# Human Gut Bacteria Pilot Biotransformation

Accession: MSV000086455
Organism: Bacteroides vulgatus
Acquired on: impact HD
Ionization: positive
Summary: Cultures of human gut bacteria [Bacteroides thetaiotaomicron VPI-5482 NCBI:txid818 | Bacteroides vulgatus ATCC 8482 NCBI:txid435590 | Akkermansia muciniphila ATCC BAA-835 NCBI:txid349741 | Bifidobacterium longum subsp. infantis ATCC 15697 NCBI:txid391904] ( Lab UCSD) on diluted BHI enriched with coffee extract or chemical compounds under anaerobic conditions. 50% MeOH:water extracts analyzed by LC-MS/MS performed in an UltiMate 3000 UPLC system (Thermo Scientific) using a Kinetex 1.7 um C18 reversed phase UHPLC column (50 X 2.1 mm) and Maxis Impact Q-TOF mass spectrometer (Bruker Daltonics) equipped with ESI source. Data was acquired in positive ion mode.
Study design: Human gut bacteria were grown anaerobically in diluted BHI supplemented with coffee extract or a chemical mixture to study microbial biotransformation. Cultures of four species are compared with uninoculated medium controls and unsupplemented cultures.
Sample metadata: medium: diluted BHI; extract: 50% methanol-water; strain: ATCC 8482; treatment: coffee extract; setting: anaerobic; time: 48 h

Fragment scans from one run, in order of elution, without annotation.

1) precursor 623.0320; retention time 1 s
[289.9232,5]
[331.9384,9]
[351.9473,6]
[393.9590,17]
[413.9669,10]
[415.9620,11]
[455.9803,16]
[457.9763,4]
[475.9867,17]
[477.9832,32]
[540.0027,79]
[541.0052,9]
[558.0135,29]
[623.0317,100]

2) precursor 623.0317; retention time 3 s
[289.9230,4]
[331.9386,8]
[351.9462,6]
[393.9600,15]
[413.9671,10]
[415.9632,10]
[455.9803,15]
[457.9771,4]
[475.9878,17]
[477.9831,29]
[540.0023,80]
[541.0050,9]
[558.0127,28]
[623.0319,100]

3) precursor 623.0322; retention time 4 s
[289.9244,5]
[331.9387,9]
[351.9457,8]
[393.9596,18]
[413.9674,11]
[415.9631,12]
[455.9802,16]
[457.9775,5]
[475.9870,18]
[477.9832,33]
[540.0031,85]
[541.0060,10]
[558.0141,32]
[623.0319,100]

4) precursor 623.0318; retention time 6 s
[289.9250,5]
[331.9386,8]
[351.9461,7]
[393.9592,16]
[413.9688,12]
[415.9635,11]
[455.9794,16]
[457.9748,5]
[475.9866,19]
[477.9838,30]
[540.0025,84]
[541.0049,11]
[558.0140,30]
[623.0325,100]

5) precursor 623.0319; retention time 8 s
[289.9250,5]
[331.9385,7]
[351.9462,7]
[353.9396,4]
[393.9608,14]
[413.9677,10]
[415.9627,12]
[455.9808,13]
[475.9870,16]
[477.9830,29]
[540.0030,75]
[541.0067,9]
[558.0147,27]
[623.0320,100]

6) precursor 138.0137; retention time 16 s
[64.9782,4]
[70.0061,7]
[77.9775,6]
[78.9864,13]
[79.9928,3]
[84.0256,4]
[91.9977,27]
[93.0058,13]
[94.0139,45]
[95.0185,8]
[95.9916,7]
[110.0134,25]
[125.0030,7]
[138.0140,100]

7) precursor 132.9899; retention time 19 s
[69.0097,16]
[86.0431,100]
[91.0034,24]
[91.9724,8]
[107.0010,16]
[117.0126,9]
[118.9911,49]

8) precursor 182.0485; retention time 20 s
[91.0021,100]
[92.0060,8]
[94.9979,38]
[96.0014,4]
[104.9958,4]
[107.0012,20]
[118.0192,8]
[119.0040,58]
[120.0086,5]
[122.9997,40]
[124.0051,4]
[136.0345,61]
[137.0373,6]
[147.0054,6]

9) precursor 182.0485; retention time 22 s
[91.0019,100]
[92.0058,11]
[94.9977,44]
[107.0010,19]
[110.0241,5]
[118.0193,7]
[119.0041,57]
[120.0077,8]
[122.9996,47]
[124.0023,6]
[136.0342,65]
[137.0372,5]
[147.0052,6]
[165.0187,4]

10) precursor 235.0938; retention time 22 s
[98.9258,52]
[110.0237,100]
[111.0270,8]
[116.9394,29]
[132.9173,22]
[134.9547,16]
[146.0206,55]
[150.9310,24]
[162.0653,17]
[174.9586,10]
[192.9712,12]
[194.9701,12]
[217.0799,8]
[235.0945,54]

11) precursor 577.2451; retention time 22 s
[133.0184,16]
[171.0414,14]
[187.0751,15]
[189.0551,25]
[201.0939,12]
[217.0548,100]
[218.0575,13]
[227.0399,24]
[229.0923,22]
[244.0681,42]
[262.0816,17]
[270.1229,11]
[316.1338,37]
[445.1855,14]

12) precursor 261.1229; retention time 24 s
[84.0272,8]
[86.0426,15]
[98.9252,100]
[116.9401,51]
[130.0074,7]
[134.9553,27]
[136.0336,7]
[152.9678,15]
[156.9877,8]
[176.9723,10]
[182.9754,11]
[185.9622,14]
[194.9867,7]
[200.9890,16]

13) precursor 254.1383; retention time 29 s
[70.0063,4]
[98.0096,9]
[98.9252,4]
[122.0516,3]
[125.0274,21]
[132.9157,3]
[150.9309,5]
[167.0828,25]
[194.0993,4]
[195.0819,100]
[196.0854,11]
[254.1385,11]

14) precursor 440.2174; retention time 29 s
[70.0068,12]
[115.0399,5]
[127.0436,5]
[140.0411,5]
[158.0540,8]
[175.0854,11]
[212.1102,4]
[213.0959,5]
[255.1228,34]
[256.1266,4]
[266.0933,4]
[312.1505,5]
[380.1865,3]
[440.2180,100]

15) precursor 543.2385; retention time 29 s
[86.0059,12]
[127.0429,18]
[143.0439,9]
[155.0448,18]
[159.0411,9]
[171.0429,23]
[187.0756,100]
[188.0811,9]
[244.1054,36]
[245.1035,11]
[268.1111,6]
[357.1648,87]
[358.1665,20]
[541.2605,7]

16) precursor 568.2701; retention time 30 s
[127.0435,100]
[128.0465,12]
[147.0381,15]
[155.0436,82]
[156.0477,10]
[244.1053,100]
[268.1062,27]
[301.1388,10]
[325.1400,10]
[414.1888,72]
[415.1942,14]
[511.2465,37]
[512.2493,18]
[568.2701,65]

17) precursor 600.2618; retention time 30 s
[70.0061,19]
[155.0466,13]
[166.0484,19]
[171.0421,32]
[226.0903,28]
[244.1038,38]
[268.1077,25]
[339.1504,15]
[375.1383,63]
[414.1865,29]
[467.2233,21]
[472.1973,100]
[473.2013,37]
[600.2646,13]

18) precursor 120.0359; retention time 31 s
[76.9816,6]
[80.9758,5]
[91.0013,35]
[94.9985,8]
[101.9979,6]
[103.0050,100]
[104.0088,13]
[104.9963,27]
[117.0109,3]
[118.0173,13]
[120.0362,22]

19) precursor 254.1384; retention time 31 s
[98.0096,7]
[98.9254,3]
[125.0274,25]
[132.9169,4]
[150.9304,6]
[167.0826,25]
[194.0971,5]
[195.0821,100]
[196.0854,11]
[254.1382,11]

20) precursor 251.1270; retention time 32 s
[70.0050,4]
[98.0094,8]
[110.0239,36]
[120.0351,7]
[125.0275,24]
[132.9170,6]
[148.9321,5]
[150.9293,7]
[167.0829,25]
[178.0994,10]
[194.0971,6]
[195.0821,100]
[210.9418,4]
[251.1275,11]

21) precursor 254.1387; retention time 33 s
[98.0095,11]
[98.9265,10]
[116.9401,11]
[125.0273,25]
[132.9165,15]
[150.9305,16]
[167.0827,30]
[169.0988,12]
[194.0978,6]
[194.9704,5]
[195.0825,100]
[196.0850,9]
[197.0982,11]
[254.1374,12]

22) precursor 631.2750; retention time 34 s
[129.0604,7]
[166.0180,18]
[181.0657,3]
[199.0779,18]
[209.0616,5]
[240.1089,9]
[245.0692,6]
[263.0842,100]
[264.0869,14]
[265.0823,5]
[369.1622,5]
[374.1271,5]
[567.2744,4]
[631.2759,44]

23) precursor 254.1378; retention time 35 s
[98.0103,14]
[98.9246,15]
[116.9397,14]
[125.0279,16]
[132.9172,31]
[134.9553,9]
[148.9334,10]
[150.9321,29]
[167.0823,31]
[168.9452,10]
[169.1029,9]
[195.0821,100]
[196.0860,10]
[197.0977,15]

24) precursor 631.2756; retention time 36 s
[129.0576,6]
[166.0173,15]
[171.0380,4]
[199.0781,8]
[200.0807,6]
[240.1096,5]
[263.0853,100]
[264.0885,12]
[265.0793,6]
[351.1512,14]
[369.1744,5]
[567.2734,7]
[568.2725,6]
[631.2729,44]

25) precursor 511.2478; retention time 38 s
[70.0071,13]
[127.0434,100]
[155.0441,77]
[156.0470,10]
[171.0423,13]
[187.0762,57]
[244.1064,16]
[250.0949,12]
[268.1082,17]
[325.1331,17]
[357.1653,33]
[454.2199,31]
[455.2216,10]
[511.2469,33]

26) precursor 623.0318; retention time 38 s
[289.9251,5]
[331.9384,7]
[351.9451,6]
[393.9600,17]
[413.9679,11]
[415.9640,12]
[455.9794,14]
[457.9764,4]
[475.9875,19]
[477.9836,33]
[540.0023,79]
[541.0040,10]
[558.0142,27]
[623.0323,100]

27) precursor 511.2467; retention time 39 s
[70.0061,14]
[127.0432,100]
[155.0443,98]
[156.0466,15]
[171.0407,14]
[187.0760,70]
[244.1037,12]
[250.0948,16]
[268.1093,19]
[325.1327,16]
[357.1638,45]
[358.1632,9]
[454.2234,22]
[511.2477,36]

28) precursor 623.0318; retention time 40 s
[289.9245,6]
[331.9381,9]
[351.9465,6]
[393.9605,15]
[413.9675,10]
[415.9624,11]
[455.9807,14]
[457.9761,5]
[475.9875,18]
[477.9835,32]
[540.0028,79]
[541.0060,9]
[558.0146,26]
[623.0312,100]

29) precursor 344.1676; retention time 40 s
[70.0055,8]
[72.0231,29]
[83.9901,19]
[86.0418,6]
[102.0058,30]
[104.9847,10]
[116.0246,100]
[129.0592,10]
[201.0942,49]
[209.0607,6]
[227.0762,45]
[228.0818,7]
[229.0931,12]
[301.0555,7]

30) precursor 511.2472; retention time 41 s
[70.0061,27]
[127.0434,100]
[155.0436,81]
[156.0464,12]
[171.0409,11]
[187.0768,45]
[195.0590,12]
[244.1053,19]
[268.1057,28]
[269.1146,8]
[325.1333,14]
[357.1663,36]
[454.2218,30]
[511.2458,36]
